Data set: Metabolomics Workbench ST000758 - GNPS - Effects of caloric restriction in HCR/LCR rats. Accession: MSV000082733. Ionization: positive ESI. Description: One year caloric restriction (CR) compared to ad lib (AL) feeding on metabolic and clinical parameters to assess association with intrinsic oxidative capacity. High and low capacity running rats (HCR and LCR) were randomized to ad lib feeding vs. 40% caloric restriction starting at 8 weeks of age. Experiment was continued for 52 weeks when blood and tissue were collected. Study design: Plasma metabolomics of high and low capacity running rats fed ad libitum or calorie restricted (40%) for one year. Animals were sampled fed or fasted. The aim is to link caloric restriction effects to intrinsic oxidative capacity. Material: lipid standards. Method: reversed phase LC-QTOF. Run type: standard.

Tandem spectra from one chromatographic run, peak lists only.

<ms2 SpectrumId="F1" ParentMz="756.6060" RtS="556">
<productMz>756.6063 696.5835 337.2415 355.2529 397.2903 714.5907</productMz>
<height>100 35 17 8 2 2</height>
</ms2>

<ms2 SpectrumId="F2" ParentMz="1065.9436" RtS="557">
<productMz>391.2850 640.6291 675.6663 1065.9406 149.0235 279.1588 360.3528 658.6389</productMz>
<height>100 76 28 24 11 6 5 4</height>
</ms2>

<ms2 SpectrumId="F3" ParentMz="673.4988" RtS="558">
<productMz>638.6146 358.3387 656.6271 664.6647 640.6225</productMz>
<height>100 13 8 5 4</height>
</ms2>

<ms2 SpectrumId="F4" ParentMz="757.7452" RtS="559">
<productMz>757.7419 697.5878 100.1130 337.2430 338.2444 355.2514 356.2511 696.5933 715.6045</productMz>
<height>100 82 27 22 21 13 10 8 4</height>
</ms2>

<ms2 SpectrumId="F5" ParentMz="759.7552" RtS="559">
<productMz>759.7534 102.1289 699.5925 696.5915 337.2404 100.1130 697.5859 356.2520 696.5706 417.3047</productMz>
<height>100 70 19 16 12 11 10 5 3 3</height>
</ms2>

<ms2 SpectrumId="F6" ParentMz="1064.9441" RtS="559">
<productMz>391.2836 639.6204 674.6596 1064.9436 149.0228 359.3438 167.0324 408.3079 657.6420</productMz>
<height>100 71 23 17 12 10 5 4 4</height>
</ms2>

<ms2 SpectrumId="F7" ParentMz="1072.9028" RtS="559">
<productMz>1072.8975 414.2684 681.6210 682.6246 413.2658 415.2079 680.6200 415.2711 415.2967</productMz>
<height>100 43 42 42 38 24 15 13 2</height>
</ms2>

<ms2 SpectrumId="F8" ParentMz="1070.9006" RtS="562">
<productMz>1070.8929 413.2663 680.6204 663.4520</productMz>
<height>100 96 95 8</height>
</ms2>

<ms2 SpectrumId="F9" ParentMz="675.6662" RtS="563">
<productMz>640.6278 360.3521 675.6646</productMz>
<height>100 16 10</height>
</ms2>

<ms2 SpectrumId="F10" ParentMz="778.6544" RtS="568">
<productMz>743.6235 778.6596 761.6295 491.3413 473.3307 221.0483 237.0433 725.6130 731.5851 479.3016 507.3325 489.3252</productMz>
<height>100 80 29 18 16 12 10 6 6 4 4 4</height>
</ms2>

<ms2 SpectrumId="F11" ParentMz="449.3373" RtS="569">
<productMz>449.3376 59.0623</productMz>
<height>100 73</height>
</ms2>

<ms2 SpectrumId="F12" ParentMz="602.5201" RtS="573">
<productMz>602.5181 88.1132 441.3177 469.3517 427.3132 483.3725 212.1216 525.2003 567.5017</productMz>
<height>100 52 3 3 3 3 3 2 2</height>
</ms2>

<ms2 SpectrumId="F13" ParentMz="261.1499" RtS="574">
<productMz>98.9753 99.9787 200.0595 140.0020 141.0431 201.0590 158.9964 160.0012 56.9641 141.0044 159.0312 159.0463 187.1494 177.0095 220.0655 201.0203 158.0110 202.9409</productMz>
<height>100 46 27 23 22 18 18 15 14 13 12 10 10 10 8 8 7 5</height>
</ms2>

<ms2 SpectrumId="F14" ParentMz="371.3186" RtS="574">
<productMz>268.9771 268.2637 184.9637 166.9512 354.3655 59.0627 129.0538 259.1837 259.2042 101.0566</productMz>
<height>100 22 19 17 10 7 6 4 4 4</height>
</ms2>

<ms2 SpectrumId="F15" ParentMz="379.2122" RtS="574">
<productMz>258.9635 214.9532 232.9647 257.0002 256.9637 149.0206 276.9776 172.9397 362.3085 196.9399 257.9752 318.9989 275.0103</productMz>
<height>100 89 34 30 28 21 21 20 19 14 12 9 8</height>
</ms2>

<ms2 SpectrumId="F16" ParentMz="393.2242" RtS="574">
<productMz>149.0229 150.0258 151.0280 167.0345 169.0379 168.0385 71.0862 280.1562 376.2679 113.1320 114.1376 115.1415</productMz>
<height>100 90 46 19 13 11 10 7 5 5 4 4</height>
</ms2>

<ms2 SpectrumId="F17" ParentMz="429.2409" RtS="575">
<productMz>429.2404 383.3218 383.3376 88.1139 369.2013 325.0293 102.1292 369.1074 341.0204 333.1352 369.0817 327.0540 393.9405 368.9881 326.9660 220.8818 165.0971 385.0064</productMz>
<height>100 11 9 6 5 4 4 4 4 4 3 3 2 2 2 1 1 1</height>
</ms2>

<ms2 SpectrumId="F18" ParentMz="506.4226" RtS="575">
<productMz>116.1447 506.4186 88.1137 102.1277 489.3852 489.2088 424.3622 147.0294 325.0255 489.2385</productMz>
<height>100 97 68 18 13 10 9 9 8 6</height>
</ms2>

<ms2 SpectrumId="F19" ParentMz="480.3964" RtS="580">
<productMz>88.1129 480.3965 89.1164 463.3812 445.3716 463.1388 281.0505 417.3690 355.0627 102.1298 90.1197 299.0634 297.0812</productMz>
<height>100 81 41 14 11 6 6 5 5 5 5 4 4</height>
</ms2>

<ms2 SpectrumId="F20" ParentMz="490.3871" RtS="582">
<productMz>490.3845 100.1113 473.4091 371.2444 161.9945 83.0904 207.0930 371.2326 102.1317 88.1131</productMz>
<height>100 44 40 27 12 12 10 9 5 4</height>
</ms2>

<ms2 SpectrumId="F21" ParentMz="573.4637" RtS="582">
<productMz>573.4697 59.0628 183.1941 88.1115 59.0695 182.1910</productMz>
<height>100 13 4 4 4 2</height>
</ms2>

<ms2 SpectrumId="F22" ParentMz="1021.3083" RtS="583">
<productMz>1021.3194 985.7186 59.0625 960.9874 59.0737</productMz>
<height>100 25 5 3 2</height>
</ms2>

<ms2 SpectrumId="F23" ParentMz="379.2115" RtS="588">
<productMz>214.9535 258.9655 149.0235 256.9633 379.2084 232.9664 257.0007 275.0127 318.9992 172.9424 276.9747 336.9761 274.9778 319.1104 259.0092 260.9591 337.0072 257.9690</productMz>
<height>100 46 32 26 22 17 17 17 13 12 9 7 5 5 5 5 4 4</height>
</ms2>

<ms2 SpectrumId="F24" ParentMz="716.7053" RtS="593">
<productMz>716.7012 59.0618 609.2535 627.2751 619.4406 699.3965 356.9747 681.4895 464.2084 699.5069 699.5259 463.2169 403.0175 611.8273 385.0058</productMz>
<height>100 11 7 5 3 3 3 2 1 1 1 1 1 1 1</height>
</ms2>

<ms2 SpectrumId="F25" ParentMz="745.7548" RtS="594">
<productMz>745.7524 88.1130 495.4240 685.4894 692.5088 685.3922 629.6129</productMz>
<height>100 30 2 2 1 1 1</height>
</ms2>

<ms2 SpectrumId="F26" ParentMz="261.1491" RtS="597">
<productMz>98.9758 158.9953 99.9797 159.9997 140.0017 141.0398 226.1871 201.0286 160.0410 159.0299 88.1119 178.0454 261.1460 242.9734 201.0807 56.9681 180.1069 177.0101</productMz>
<height>100 34 30 25 23 22 19 18 14 14 12 10 9 8 8 7 7 7</height>
</ms2>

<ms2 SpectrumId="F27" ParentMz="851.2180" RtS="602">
<productMz>851.2285 548.7739 546.7577 610.8752 547.7695 815.6606 549.7817 816.6671 611.8785 818.6451 834.6674 800.6192 833.6746 612.8763 817.6490 547.3578 799.6475 613.8925</productMz>
<height>100 20 18 16 16 13 12 12 10 10 7 7 7 6 5 5 5 4</height>
</ms2>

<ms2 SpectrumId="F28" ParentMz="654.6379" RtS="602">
<productMz>654.6350 381.3717 535.5408 325.2175 395.3899 409.4034 487.3271 637.6061 367.3497 431.2653 563.5698 353.3377 491.9973</productMz>
<height>100 94 45 32 17 14 13 12 11 10 5 5 4</height>
</ms2>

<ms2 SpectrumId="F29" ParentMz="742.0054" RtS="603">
<productMz>742.0081 577.8523 659.9299</productMz>
<height>100 29 12</height>
</ms2>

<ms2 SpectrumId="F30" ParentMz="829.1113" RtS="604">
<productMz>829.1079 742.0115 88.1126 577.8550 767.2620 769.1708 750.8004 584.7911 495.4000 664.8515 659.9113 768.7726</productMz>
<height>100 55 17 9 7 5 4 3 3 3 2 2</height>
</ms2>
